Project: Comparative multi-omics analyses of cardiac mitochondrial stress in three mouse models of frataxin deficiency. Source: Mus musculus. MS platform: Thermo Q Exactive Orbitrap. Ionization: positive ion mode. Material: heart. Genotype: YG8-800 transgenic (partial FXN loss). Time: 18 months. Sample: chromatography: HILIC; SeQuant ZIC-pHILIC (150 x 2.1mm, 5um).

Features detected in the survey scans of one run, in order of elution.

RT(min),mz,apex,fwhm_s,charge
10.68,108.055,6.7e4,15,-
10.68,258.075,6.6e4,6,-
10.68,914.145,6.3e4,12,-
10.68,126.102,4.8e4,15,-
10.68,178.059,4.7e4,6,-
10.68,190.025,4.5e4,7,-
10.68,125.090,4.1e4,12,-
10.68,288.105,4.0e4,6,-
10.68,224.128,3.4e4,12,-
10.68,183.061,3.2e4,15,-
10.68,315.158,2.6e4,9,-
10.68,96.064,2.6e4,12,-
10.68,279.130,2.5e4,5,-
10.68,193.143,2.4e4,16,-
10.68,191.164,2.3e4,7,-
10.71,272.171,4.0e5,17,1
10.71,76.039,3.4e5,5,-
10.71,273.108,2.3e5,14,1
10.71,246.156,1.9e5,11,1
10.71,154.134,1.3e5,15,-
10.71,73.788,1.1e5,5,-
10.71,387.198,1.0e5,10,-
10.71,288.119,8.3e4,17,-
10.71,291.154,7.8e4,6,-
10.71,318.129,7.8e4,14,-
10.71,250.050,6.9e4,14,-
10.71,345.139,6.2e4,10,-
10.71,936.125,4.7e4,7,-
10.71,110.060,4.6e4,10,-
10.71,142.086,4.5e4,12,-
10.71,329.005,4.2e4,12,-
10.71,239.102,3.8e4,29,-
10.71,172.170,3.4e4,15,-
10.71,120.056,3.3e4,13,-
10.71,373.321,3.0e4,14,-
10.71,173.092,2.4e4,14,-
10.73,789.130,2.2e5,17,1
10.73,811.111,1.7e5,9,1
10.73,202.071,1.3e5,11,-
10.73,166.051,7.3e4,15,-
10.73,708.079,5.8e4,7,-
10.73,367.164,4.4e4,14,-
10.73,187.071,3.7e4,9,-
10.73,231.134,3.1e4,14,-
10.73,157.097,2.8e4,9,-
10.73,156.065,2.7e4,10,-
10.75,212.082,1.9e5,17,-
10.75,344.148,1.1e5,6,-
10.75,212.079,9.8e4,16,-
10.75,225.087,5.1e4,15,-
10.75,234.108,4.9e4,11,-
10.75,100.039,4.8e4,12,-
10.75,148.096,3.3e4,13,-
10.75,111.074,3.2e4,11,-
10.75,145.097,2.7e4,14,-
10.77,349.117,2.1e5,26,-
10.77,329.148,2.0e5,10,-
10.77,73.901,1.9e5,6,-
10.77,186.087,1.6e5,24,-
10.77,382.171,1.4e5,15,-
10.77,219.097,6.8e4,12,-
10.77,112.050,6.7e4,23,-
10.77,400.243,6.6e4,18,-
10.77,292.122,6.3e4,11,-
10.77,259.113,5.6e4,18,-
10.77,423.183,4.7e4,6,-
10.77,438.201,4.3e4,9,-
10.77,688.102,4.0e4,17,-
10.77,136.589,3.7e4,7,-
10.77,94.052,3.6e4,15,-
10.79,87.055,4.1e5,12,-
10.79,145.061,3.5e5,16,-
10.79,128.034,3.4e5,12,-
10.79,275.123,3.3e5,10,1
10.79,247.128,2.3e5,9,-
10.79,248.034,1.3e5,10,-
10.79,246.079,1.3e5,20,-
10.79,307.113,1.0e5,11,-
10.79,157.061,1.0e5,13,-
10.79,291.702,8.2e4,23,-
10.79,294.129,7.6e4,9,-
10.79,241.154,7.4e4,28,-
10.79,100.112,6.1e4,18,-
10.79,122.096,5.9e4,21,-
10.79,191.110,3.8e4,21,-
10.79,332.145,3.8e4,24,-
10.79,684.201,3.7e4,20,-
10.79,155.118,3.6e4,11,-
10.79,422.184,3.4e4,12,-
10.81,116.034,3.8e5,12,-
10.81,345.077,2.5e5,10,-
10.81,664.161,2.4e5,12,-
10.81,210.087,1.8e5,12,-
10.81,162.076,1.5e5,17,-
10.81,368.156,1.1e5,11,-
10.81,230.095,9.8e4,13,-
10.81,272.079,9.0e4,7,-
10.81,119.058,8.2e4,10,-
10.81,304.096,7.7e4,11,-
10.81,188.066,7.0e4,9,-
10.81,134.057,6.8e4,12,-
10.81,158.081,6.3e4,31,-
10.81,101.034,6.0e4,9,-
10.81,74.012,5.7e4,7,-
10.81,269.135,5.6e4,10,-
10.81,181.108,5.3e4,7,-
10.81,193.133,4.1e4,10,-
10.83,239.139,4.0e5,15,-
10.83,266.123,3.0e5,11,-
10.83,117.066,2.4e5,8,-
10.83,320.127,1.6e5,8,-
10.83,204.097,1.5e5,8,-
10.83,737.613,1.1e5,13,2
10.83,172.071,1.1e5,10,-
10.83,168.069,1.1e5,16,-
10.83,278.045,9.3e4,10,-
10.83,146.045,9.3e4,6,-
10.83,539.226,8.3e4,10,-
10.83,401.214,6.4e4,8,-
10.83,290.072,5.5e4,8,-
10.83,161.056,5.0e4,4,-
10.83,210.112,4.9e4,27,-
10.83,748.603,4.7e4,13,-
10.83,244.118,4.7e4,8,-
10.83,228.111,4.6e4,10,-
10.83,313.175,4.5e4,15,-
10.83,290.134,3.9e4,15,-
10.83,378.115,3.8e4,6,-
10.85,73.901,3.8e5,5,-
10.85,212.087,3.1e5,16,-
10.85,724.082,2.4e5,8,1
10.85,262.103,1.7e5,8,-
10.85,333.085,1.4e5,22,-
10.85,245.113,1.1e5,11,-
10.85,294.040,7.9e4,7,-
10.85,364.116,7.9e4,10,-
10.85,301.187,7.1e4,12,-
10.85,204.086,5.9e4,8,-
10.85,446.053,5.2e4,5,-
10.85,719.056,4.8e4,8,-
10.85,196.060,4.2e4,7,-
10.85,119.060,3.3e4,26,-
10.87,323.144,3.7e5,8,1
10.87,713.066,2.4e5,11,-
10.87,995.672,2.3e5,11,2
10.87,428.036,1.9e5,7,-
10.87,244.165,1.9e5,10,-
10.87,524.057,1.9e5,7,-
10.87,879.170,1.9e5,10,1
10.87,276.066,1.4e5,13,-
10.87,668.106,1.4e5,5,2
10.87,218.150,1.2e5,8,-
10.87,782.632,1.1e5,6,2
10.87,227.102,1.1e5,11,-
10.87,212.109,1.1e5,16,-
10.87,166.027,8.3e4,11,-
10.87,383.217,7.5e4,13,-
10.87,742.092,7.0e4,5,-
10.87,140.010,6.8e4,6,-
10.87,316.150,6.5e4,11,-
10.87,173.021,6.5e4,6,-
10.87,74.012,6.2e4,5,-
10.87,159.100,5.8e4,15,-
10.87,320.037,5.6e4,6,-
10.87,768.088,5.3e4,17,-
10.87,228.123,5.1e4,15,-
10.87,702.071,4.8e4,7,-
10.87,256.165,4.5e4,8,-
10.89,675.105,3.6e5,8,1
10.89,213.094,2.4e5,16,-
10.89,711.069,1.9e5,12,-
10.89,715.062,1.8e5,11,-
10.89,360.149,1.6e5,10,-
10.89,346.160,1.4e5,7,-
10.89,675.606,1.4e5,8,2
10.89,709.073,1.2e5,10,-
10.89,338.155,1.1e5,11,-
10.89,270.108,1.1e5,16,-
10.89,875.202,9.2e4,16,-
10.89,717.060,9.1e4,11,-
10.89,148.060,9.0e4,13,-
10.89,320.091,8.1e4,10,-
10.89,132.066,7.6e4,24,-
10.89,338.049,7.3e4,11,-
10.89,178.071,7.3e4,7,-
10.89,164.082,7.0e4,16,-
10.89,340.047,6.2e4,11,-
10.89,142.061,5.9e4,10,-
10.89,146.081,5.8e4,22,-
10.89,435.160,5.7e4,8,-
10.89,196.080,4.7e4,18,-
10.89,215.102,4.4e4,15,-
10.89,759.221,4.4e4,24,-
10.89,217.060,4.1e4,6,-
10.89,76.232,2.4e4,15,-
10.91,212.084,3.1e5,16,-
10.91,238.045,2.7e5,8,-
10.91,252.107,9.9e4,15,-
10.91,289.048,7.6e4,8,-
10.91,228.090,6.5e4,10,-
10.91,189.087,5.4e4,7,-
10.91,240.142,5.2e4,13,-
10.91,336.052,4.8e4,7,-
10.91,123.050,3.4e4,12,-
10.93,88.039,2.5e5,11,-
10.93,359.192,1.6e5,12,-
10.93,427.150,1.6e5,11,-
10.93,302.134,1.5e5,12,-
10.93,164.092,1.4e5,12,-
10.93,359.156,5.3e4,11,-
10.93,222.097,4.8e4,7,-
10.93,275.160,4.1e4,6,-
10.93,164.128,2.3e4,6,-
10.95,114.055,2.0e5,18,-
10.95,250.093,1.9e5,15,1
10.95,70.065,1.7e5,9,-
10.95,133.097,1.5e5,15,-
10.95,298.096,1.4e5,17,-
10.95,270.148,1.4e5,10,-
10.95,708.079,7.0e4,10,-
10.95,257.149,6.5e4,7,-
10.95,391.158,5.4e4,5,-
10.95,248.160,4.2e4,18,-
10.95,116.107,3.7e4,21,-
10.95,116.082,3.7e4,11,-
10.97,387.190,2.5e5,11,1
10.97,253.081,9.2e4,19,-
10.97,164.074,6.9e4,10,-
10.97,114.074,6.6e4,12,-
10.97,155.081,6.0e4,12,-
10.97,246.145,5.3e4,9,-
10.97,187.107,5.1e4,31,-
10.97,175.108,5.1e4,18,-
10.97,150.014,4.8e4,6,-
10.97,142.050,4.7e4,15,-
10.97,124.052,4.1e4,18,-
10.97,315.157,3.5e4,7,-
10.97,231.064,3.2e4,10,-
10.97,156.138,2.9e4,12,-
10.99,637.134,1.9e5,23,-
10.99,159.069,1.1e5,10,-
10.99,331.111,1.1e5,9,-
10.99,227.223,9.5e4,25,-
10.99,269.114,5.4e4,7,-
10.99,365.105,5.2e4,16,-
10.99,225.072,4.8e4,6,-
10.99,108.055,4.5e4,11,-
10.99,861.192,4.1e4,5,-
10.99,318.177,3.8e4,6,-
10.99,187.127,3.3e4,9,-
10.99,610.183,2.8e4,15,-
10.99,154.050,2.7e4,13,-
10.99,168.065,2.6e4,12,-
11.01,115.086,2.7e5,15,-
11.01,214.059,2.0e5,7,-
11.01,76.076,1.0e5,15,-
11.01,220.067,9.8e4,6,-
11.01,537.222,7.8e4,11,-
11.01,262.141,7.0e4,10,-
11.01,373.180,6.7e4,6,-
11.01,153.077,4.2e4,7,-
11.01,140.082,3.8e4,11,-
11.01,473.119,3.3e4,7,-
11.01,152.082,3.3e4,17,-
11.01,150.055,3.0e4,26,-
11.01,143.118,2.3e4,10,-
11.01,171.138,2.3e4,7,-
11.03,125.071,4.0e5,459,-
11.03,426.047,3.8e5,42,-
11.03,392.034,1.6e5,6,-
11.03,141.066,1.4e5,15,-
11.03,495.066,3.7e4,5,-
11.03,168.077,3.3e4,9,-
11.03,142.086,3.2e4,15,-
11.03,154.061,3.2e4,6,-
11.03,208.075,3.1e4,9,-
11.03,310.056,3.0e4,6,-
11.03,207.078,2.8e4,11,-
11.03,373.321,2.7e4,7,-
11.03,222.112,2.6e4,13,-
11.05,523.165,1.6e5,9,-
11.05,176.113,1.3e5,12,-
11.05,545.148,1.3e5,7,-
11.05,160.073,1.2e5,12,-
11.05,130.097,1.2e5,15,-
11.05,158.092,1.1e5,15,-
11.05,176.090,9.2e4,11,-
11.05,165.113,6.5e4,27,-
11.05,386.026,5.8e4,11,-
11.05,176.118,5.6e4,6,-
11.05,638.136,5.2e4,15,1
11.05,279.093,4.6e4,16,-
11.05,147.055,4.3e4,7,-
11.05,186.185,4.1e4,52,-
11.05,739.095,4.0e4,7,-
11.05,231.134,3.9e4,12,-
11.05,117.074,3.1e4,9,-
11.05,172.097,3.1e4,15,-
11.07,176.096,3.1e5,15,-
11.07,70.065,1.4e5,6,-
11.07,159.071,1.0e5,7,-
11.07,108.055,4.0e4,5,-
11.07,172.169,3.9e4,11,-
11.07,193.143,2.9e4,7,-
11.09,717.114,3.8e5,17,1
11.09,820.147,4.0e4,6,-
11.09,160.062,3.7e4,16,-
11.11,98.983,1.1e5,7,-
11.11,262.103,6.7e4,13,-
11.11,128.082,4.4e4,16,-
11.11,124.076,3.8e4,29,-
11.11,107.070,3.6e4,37,-
11.11,359.168,3.5e4,6,-
11.13,204.123,3.8e5,5,-
11.13,132.071,2.7e5,5,-
11.13,343.164,1.5e5,7,-
11.13,275.123,1.1e5,14,-
11.13,136.056,7.4e4,22,-
11.13,153.066,6.1e4,11,-
11.13,132.085,5.4e4,7,-
11.13,482.197,4.8e4,12,-
11.13,178.122,4.6e4,4,-
11.15,666.131,2.6e5,12,-
11.15,97.028,2.4e5,8,-
11.15,635.137,2.0e5,12,1
11.15,541.147,1.2e5,16,-
11.15,982.198,8.2e4,8,-
11.15,458.181,5.2e4,11,-
11.15,225.196,2.8e4,16,-
11.17,184.060,1.8e5,12,-
11.17,87.016,1.8e5,12,-
11.17,77.235,1.3e5,12,-
11.17,184.089,1.0e5,11,-
11.17,97.026,6.7e4,8,-
11.17,184.007,6.7e4,11,-
11.17,218.113,6.5e4,13,-
11.17,164.136,5.9e4,35,-
11.17,758.221,5.2e4,12,-
11.17,77.234,5.1e4,13,-
11.19,213.123,6.5e4,7,-
11.19,84.057,5.9e4,5,-
11.19,202.977,2.3e4,10,-
11.21,98.984,1.9e5,8,-
11.21,140.011,1.5e5,12,-
11.21,251.069,1.3e5,11,-
11.21,348.105,1.1e5,10,-
11.21,86.096,9.0e4,22,-
11.21,363.080,8.2e4,21,-
11.21,195.122,7.7e4,6,-
11.23,125.000,4.1e5,11,-
11.23,206.055,3.5e5,12,-
11.23,166.026,3.1e5,11,-
11.23,591.102,2.1e5,10,1
11.23,878.198,1.9e5,11,1
11.23,427.105,7.9e4,8,-
11.23,471.140,7.0e4,7,-
11.23,82.048,6.0e4,16,-
11.23,120.055,4.1e4,7,-
11.23,119.035,3.7e4,12,-
11.25,263.049,9.6e4,16,-
11.25,166.097,8.9e4,108,-
11.25,182.058,3.8e4,8,-
11.25,144.102,3.5e4,13,-
11.27,553.118,1.3e5,8,-
11.27,205.081,7.5e4,7,-
11.27,364.064,6.5e4,17,-
11.27,357.122,6.0e4,16,-
11.27,305.170,3.1e4,7,-
11.27,184.681,2.9e4,11,-
11.29,428.178,4.0e5,9,1
11.29,164.056,6.4e4,5,-
11.29,458.181,5.6e4,12,-
11.29,347.148,5.5e4,10,-
11.29,239.102,3.4e4,9,-
11.29,178.122,3.3e4,11,-
11.29,420.106,3.3e4,5,-
11.29,377.098,3.1e4,9,-
11.29,147.055,3.0e4,7,-
11.31,456.200,1.8e5,10,1
11.31,287.036,1.2e5,11,-
11.31,156.042,7.8e4,10,-
11.31,308.061,5.1e4,10,-
11.31,167.081,4.1e4,12,-
11.31,219.097,4.0e4,5,-
11.31,177.088,3.6e4,10,-
11.31,129.102,3.4e4,9,-
11.31,359.155,3.2e4,5,-
11.31,171.138,3.2e4,6,-
11.31,251.185,3.0e4,12,-
11.31,684.202,3.0e4,41,-
11.31,759.220,2.5e4,13,-
11.33,270.100,2.8e5,11,-
11.33,103.086,1.9e5,17,-
11.33,270.148,5.3e4,13,-
11.33,72.081,4.4e4,18,-
11.33,232.129,4.0e4,6,-
11.33,107.070,3.7e4,11,-
11.33,88.112,3.5e4,25,-
11.33,401.150,3.3e4,9,-
11.33,125.090,3.3e4,15,-
